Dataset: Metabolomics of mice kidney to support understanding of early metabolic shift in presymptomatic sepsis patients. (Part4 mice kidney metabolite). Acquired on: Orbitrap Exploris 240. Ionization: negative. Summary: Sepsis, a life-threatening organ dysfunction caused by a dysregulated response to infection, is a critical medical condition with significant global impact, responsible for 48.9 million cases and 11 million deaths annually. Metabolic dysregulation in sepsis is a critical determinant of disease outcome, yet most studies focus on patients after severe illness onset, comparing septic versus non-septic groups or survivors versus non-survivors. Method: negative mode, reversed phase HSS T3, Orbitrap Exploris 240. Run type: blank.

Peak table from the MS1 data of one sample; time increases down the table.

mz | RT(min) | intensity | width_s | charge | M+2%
325.833 | 10.61 | 2.7e4 | 13 | - | -
349.860 | 10.61 | 2.6e4 | 6 | - | -
212.921 | 10.62 | 5.0e4 | 63 | - | -
98.907 | 10.62 | 3.6e4 | 5 | - | -
669.749 | 10.62 | 2.7e4 | 11 | - | -
327.906 | 10.62 | 2.6e4 | 5 | - | -
369.877 | 10.63 | 4.4e4 | 38 | - | -
451.808 | 10.63 | 3.3e4 | 16 | - | -
319.889 | 10.63 | 2.7e4 | 5 | - | -
138.899 | 10.63 | 2.2e4 | 3 | - | -
610.810 | 10.64 | 4.5e4 | 41 | - | -
476.831 | 10.64 | 4.5e4 | 38 | - | -
210.884 | 10.64 | 4.3e4 | 49 | - | -
622.760 | 10.64 | 3.9e4 | 53 | - | -
251.938 | 10.64 | 3.5e4 | 15 | - | -
312.851 | 10.64 | 3.4e4 | 7 | - | -
611.718 | 10.64 | 3.2e4 | 19 | - | -
325.907 | 10.64 | 3.2e4 | 8 | - | -
189.940 | 10.64 | 3.0e4 | 17 | - | -
321.872 | 10.64 | 2.9e4 | 9 | - | -
309.857 | 10.66 | 5.2e4 | 33 | - | -
519.778 | 10.66 | 3.4e4 | 4 | - | -
205.014 | 10.67 | 3.0e4 | 5 | - | -
334.907 | 10.67 | 2.9e4 | 26 | - | -
246.864 | 10.67 | 2.1e4 | 5 | - | -
175.962 | 10.68 | 5.6e4 | 9 | - | -
500.784 | 10.68 | 4.5e4 | 44 | - | -
285.853 | 10.68 | 4.2e4 | 95 | - | -
302.874 | 10.68 | 4.0e4 | 45 | - | -
130.940 | 10.68 | 3.8e4 | 76 | - | -
141.936 | 10.68 | 3.3e4 | 12 | - | -
203.074 | 10.68 | 2.7e4 | 5 | - | -
305.860 | 10.68 | 2.6e4 | 6 | - | -
289.895 | 10.68 | 2.6e4 | 12 | - | -
513.310 | 10.69 | 7.4e4 | 4 | - | -
146.884 | 10.69 | 3.6e4 | 29 | - | -
223.901 | 10.70 | 1.0e5 | 4 | - | -
426.829 | 10.70 | 3.8e4 | 72 | - | -
263.866 | 10.71 | 4.3e4 | 36 | - | -
290.890 | 10.71 | 4.3e4 | 5 | - | -
402.867 | 10.71 | 3.7e4 | 19 | - | -
186.934 | 10.71 | 3.5e4 | 32 | - | -
191.932 | 10.71 | 3.2e4 | 7 | - | -
538.802 | 10.71 | 3.1e4 | 7 | - | -
619.766 | 10.71 | 3.0e4 | 5 | - | -
102.938 | 10.71 | 3.0e4 | 3 | - | -
129.940 | 10.71 | 2.7e4 | 5 | - | -
248.805 | 10.71 | 2.7e4 | 9 | - | -
287.835 | 10.71 | 2.6e4 | 9 | - | -
747.692 | 10.72 | 3.5e4 | 11 | - | -
280.869 | 10.72 | 3.4e4 | 7 | - | -
482.811 | 10.72 | 3.0e4 | 9 | - | -
159.947 | 10.73 | 4.1e4 | 64 | - | -
657.749 | 10.73 | 3.2e4 | 11 | - | -
544.819 | 10.73 | 3.2e4 | 8 | - | -
182.902 | 10.73 | 2.9e4 | 16 | - | -
588.897 | 10.73 | 2.7e4 | 5 | - | -
181.862 | 10.73 | 2.7e4 | 12 | - | -
136.863 | 10.74 | 4.5e4 | 16 | - | -
330.899 | 10.74 | 4.0e4 | 56 | - | -
673.705 | 10.74 | 3.2e4 | 4 | - | -
657.717 | 10.74 | 3.2e4 | 14 | - | -
186.114 | 10.74 | 3.0e4 | 10 | - | -
437.814 | 10.74 | 2.9e4 | 3 | - | -
321.211 | 10.75 | 7.6e4 | 5 | - | -
89.941 | 10.75 | 4.1e4 | 42 | - | -
257.919 | 10.75 | 3.9e4 | 36 | - | -
110.976 | 10.75 | 3.6e4 | 63 | - | -
744.784 | 10.75 | 3.6e4 | 10 | - | -
201.957 | 10.75 | 3.5e4 | 5 | - | -
218.860 | 10.75 | 3.2e4 | 7 | - | -
218.952 | 10.75 | 3.0e4 | 6 | - | -
660.710 | 10.77 | 4.0e4 | 48 | - | -
256.867 | 10.77 | 3.1e4 | 11 | - | -
310.857 | 10.78 | 4.6e4 | 142 | - | -
554.719 | 10.78 | 4.2e4 | 16 | - | -
398.887 | 10.78 | 3.9e4 | 42 | - | -
489.826 | 10.78 | 3.8e4 | 25 | - | -
187.861 | 10.78 | 3.7e4 | 13 | - | -
212.882 | 10.78 | 3.7e4 | 20 | - | -
195.874 | 10.78 | 3.4e4 | 8 | - | -
650.867 | 10.78 | 3.4e4 | 5 | - | -
227.901 | 10.78 | 3.0e4 | 17 | - | -
292.869 | 10.79 | 3.4e4 | 12 | - | -
244.884 | 10.79 | 3.1e4 | 13 | - | -
188.888 | 10.79 | 3.0e4 | 8 | - | -
289.895 | 10.79 | 2.5e4 | 5 | - | -
579.811 | 10.79 | 2.2e4 | 3 | - | -
297.827 | 10.80 | 4.5e4 | 47 | - | -
557.337 | 10.80 | 4.1e4 | 4 | - | -
102.957 | 10.80 | 4.0e4 | 24 | - | -
793.691 | 10.80 | 3.5e4 | 7 | - | -
187.889 | 10.80 | 3.2e4 | 10 | - | -
175.961 | 10.81 | 5.4e4 | 13 | - | -
92.920 | 10.81 | 4.0e4 | 31 | - | -
172.909 | 10.81 | 3.3e4 | 28 | - | -
203.074 | 10.81 | 3.2e4 | 7 | - | -
206.855 | 10.81 | 2.8e4 | 4 | - | -
622.707 | 10.81 | 2.7e4 | 11 | - | -
102.938 | 10.81 | 2.6e4 | 5 | - | -
518.832 | 10.82 | 2.3e4 | 6 | - | -
248.922 | 10.83 | 3.4e4 | 9 | - | -
654.805 | 10.83 | 3.3e4 | 16 | - | -
297.925 | 10.83 | 3.3e4 | 10 | - | -
190.923 | 10.84 | 2.9e4 | 5 | - | -
624.707 | 10.84 | 2.5e4 | 6 | - | -
455.786 | 10.85 | 3.3e4 | 12 | - | -
522.776 | 10.86 | 3.0e4 | 11 | - | -
294.880 | 10.86 | 2.8e4 | 9 | - | -
290.890 | 10.86 | 2.8e4 | 3 | - | -
349.860 | 10.86 | 2.3e4 | 6 | - | -
657.717 | 10.87 | 3.6e4 | 22 | - | -
219.845 | 10.87 | 3.4e4 | 30 | - | -
144.909 | 10.87 | 3.3e4 | 28 | - | -
262.858 | 10.87 | 3.2e4 | 67 | - | -
242.839 | 10.87 | 3.2e4 | 10 | - | -
426.172 | 10.87 | 3.2e4 | 5 | - | -
210.916 | 10.89 | 4.3e4 | 28 | - | -
191.932 | 10.89 | 3.9e4 | 26 | - | -
251.915 | 10.89 | 3.9e4 | 20 | - | -
583.810 | 10.89 | 3.0e4 | 8 | - | -
84.939 | 10.89 | 2.3e4 | 6 | - | -
624.755 | 10.90 | 3.6e4 | 39 | - | -
173.963 | 10.90 | 3.0e4 | 3 | - | -
132.960 | 10.90 | 2.8e4 | 5 | - | -
190.888 | 10.91 | 4.7e4 | 145 | - | -
202.867 | 10.91 | 4.0e4 | 26 | - | -
285.853 | 10.91 | 3.6e4 | 31 | - | -
688.752 | 10.91 | 3.3e4 | 12 | - | -
519.778 | 10.91 | 2.7e4 | 9 | - | -
311.843 | 10.91 | 2.7e4 | 9 | - | -
557.871 | 10.92 | 3.6e4 | 18 | - | -
215.922 | 10.92 | 3.6e4 | 71 | - | -
216.870 | 10.92 | 3.1e4 | 13 | - | -
402.163 | 10.92 | 3.0e4 | 7 | - | -
673.706 | 10.92 | 2.6e4 | 6 | - | -
388.890 | 10.92 | 2.4e4 | 11 | - | -
500.784 | 10.93 | 4.1e4 | 17 | - | -
100.929 | 10.93 | 3.5e4 | 18 | - | -
383.189 | 10.93 | 3.2e4 | 25 | - | -
201.957 | 10.93 | 3.2e4 | 8 | - | -
146.927 | 10.93 | 2.5e4 | 7 | - | -
200.852 | 10.94 | 3.1e4 | 13 | - | -
306.909 | 10.94 | 3.0e4 | 11 | - | -
554.719 | 10.96 | 3.7e4 | 8 | - | -
121.913 | 10.96 | 3.0e4 | 5 | - | -
218.952 | 10.96 | 2.5e4 | 5 | - | -
747.691 | 10.97 | 3.9e4 | 22 | - | -
657.749 | 10.97 | 3.8e4 | 21 | - | -
610.809 | 10.97 | 3.6e4 | 22 | - | -
205.014 | 10.97 | 3.5e4 | 5 | - | -
418.846 | 10.97 | 3.0e4 | 8 | - | -
155.866 | 10.97 | 2.7e4 | 20 | - | -
605.757 | 10.97 | 2.7e4 | 5 | - | -
325.906 | 10.98 | 3.6e4 | 18 | - | -
310.842 | 10.98 | 3.5e4 | 25 | - | -
594.838 | 10.98 | 2.8e4 | 7 | - | -
665.777 | 10.98 | 2.6e4 | 6 | - | -
236.920 | 10.98 | 2.4e4 | 9 | - | -
254.891 | 11.00 | 3.6e4 | 12 | - | -
325.833 | 11.00 | 2.9e4 | 22 | - | -
136.863 | 11.01 | 4.3e4 | 30 | - | -
256.867 | 11.01 | 3.3e4 | 16 | - | -
368.890 | 11.01 | 2.4e4 | 5 | - | -
265.148 | 11.02 | 3.8e4 | 28 | - | -
102.957 | 11.02 | 3.6e4 | 27 | - | -
219.845 | 11.02 | 3.3e4 | 10 | - | -
160.893 | 11.02 | 3.1e4 | 26 | - | -
417.848 | 11.02 | 2.6e4 | 9 | - | -
793.690 | 11.03 | 4.1e4 | 10 | - | -
244.884 | 11.03 | 3.8e4 | 25 | - | -
164.836 | 11.03 | 3.4e4 | 46 | - | -
133.904 | 11.03 | 3.4e4 | 54 | - | -
130.984 | 11.03 | 3.0e4 | 7 | - | -
538.802 | 11.03 | 2.0e4 | 6 | - | -
271.228 | 11.04 | 4.5e4 | 5 | - | -
188.888 | 11.04 | 3.1e4 | 7 | - | -
175.925 | 11.04 | 3.1e4 | 8 | - | -
75.009 | 11.04 | 3.0e4 | 3 | - | -
190.923 | 11.04 | 2.9e4 | 7 | - | -
482.811 | 11.04 | 2.7e4 | 7 | - | -
220.896 | 11.05 | 3.7e4 | 11 | - | -
218.868 | 11.05 | 3.2e4 | 11 | - | -
290.890 | 11.05 | 3.2e4 | 13 | - | -
476.831 | 11.06 | 4.8e4 | 65 | - | -
191.946 | 11.06 | 4.8e4 | 114 | - | -
365.884 | 11.06 | 4.3e4 | 76 | - | -
199.900 | 11.06 | 4.1e4 | 75 | - | -
202.929 | 11.06 | 3.8e4 | 119 | - | -
544.819 | 11.06 | 3.7e4 | 9 | - | -
322.889 | 11.06 | 3.7e4 | 18 | - | -
678.796 | 11.06 | 3.4e4 | 9 | - | -
232.840 | 11.07 | 4.2e4 | 32 | - | -
212.882 | 11.07 | 3.4e4 | 11 | - | -
187.098 | 11.07 | 2.7e4 | 11 | - | -
686.752 | 11.08 | 3.5e4 | 12 | - | -
525.771 | 11.08 | 3.2e4 | 12 | - | -
297.925 | 11.08 | 3.2e4 | 23 | - | -
591.761 | 11.08 | 2.3e4 | 6 | - | -
306.924 | 11.08 | 2.3e4 | 6 | - | -
